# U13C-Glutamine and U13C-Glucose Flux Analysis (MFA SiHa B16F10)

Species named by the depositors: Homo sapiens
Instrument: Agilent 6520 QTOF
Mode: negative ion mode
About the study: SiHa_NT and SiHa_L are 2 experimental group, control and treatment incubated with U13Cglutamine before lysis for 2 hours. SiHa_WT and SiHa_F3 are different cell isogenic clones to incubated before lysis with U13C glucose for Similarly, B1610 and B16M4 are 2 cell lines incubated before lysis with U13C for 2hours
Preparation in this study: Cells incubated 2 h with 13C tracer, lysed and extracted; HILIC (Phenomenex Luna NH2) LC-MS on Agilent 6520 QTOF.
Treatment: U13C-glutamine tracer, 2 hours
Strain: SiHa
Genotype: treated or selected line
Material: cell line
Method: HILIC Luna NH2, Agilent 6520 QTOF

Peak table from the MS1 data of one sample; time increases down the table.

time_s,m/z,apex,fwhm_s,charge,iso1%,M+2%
1642,279.165,1.1e3,18,-,-,-
1642,517.089,1.0e3,9,-,-,-
1643,459.308,2.2e3,67,-,-,-
1643,192.906,1.4e3,47,-,-,-
1643,519.325,1.1e3,11,-,-,-
1643,483.308,1.1e3,24,-,-,-
1643,416.871,1.1e3,13,-,-,-
1644,435.276,1.2e3,15,-,-,-
1644,489.300,1.2e3,7,-,-,-
1644,493.312,9.9e2,39,-,-,-
1644,373.865,9.8e2,16,-,-,-
1645,176.944,1.0e3,7,-,-,-
1647,390.244,1.1e3,7,-,-,-
1647,267.148,1.0e3,5,-,-,-
1648,334.145,1.3e3,62,-,-,-
1648,291.091,1.0e3,6,-,-,-
1648,279.161,9.8e2,10,-,-,-
1649,196.995,1.8e3,73,-,-,-
1649,517.853,1.1e3,10,-,-,-
1649,256.963,1.0e3,37,-,-,-
1650,217.102,1.0e3,70,-,-,-
1650,476.297,9.8e2,26,-,-,-
1651,275.882,2.0e3,70,-,-,-
1651,168.965,1.7e3,71,-,-,-
1651,287.914,1.0e3,13,-,-,-
1652,432.263,2.6e3,108,-,-,-
1652,284.269,2.0e3,21,-,-,-
1652,272.102,1.3e3,11,-,-,-
1652,417.265,1.3e3,13,-,-,-
1652,379.247,1.3e3,9,-,-,-
1653,467.152,2.5e3,11,-,-,-
1653,120.036,1.2e3,11,-,-,-
1654,347.094,1.4e3,11,-,-,-
1654,373.868,1.3e3,33,-,-,-
1655,313.992,1.1e3,14,-,-,-
1655,150.936,9.9e2,17,-,-,-
1656,519.112,1.8e3,31,1,50,-
1656,489.296,1.4e3,55,-,-,-
1658,345.013,1.8e3,26,1,35,-
1658,449.288,1.5e3,33,-,-,-
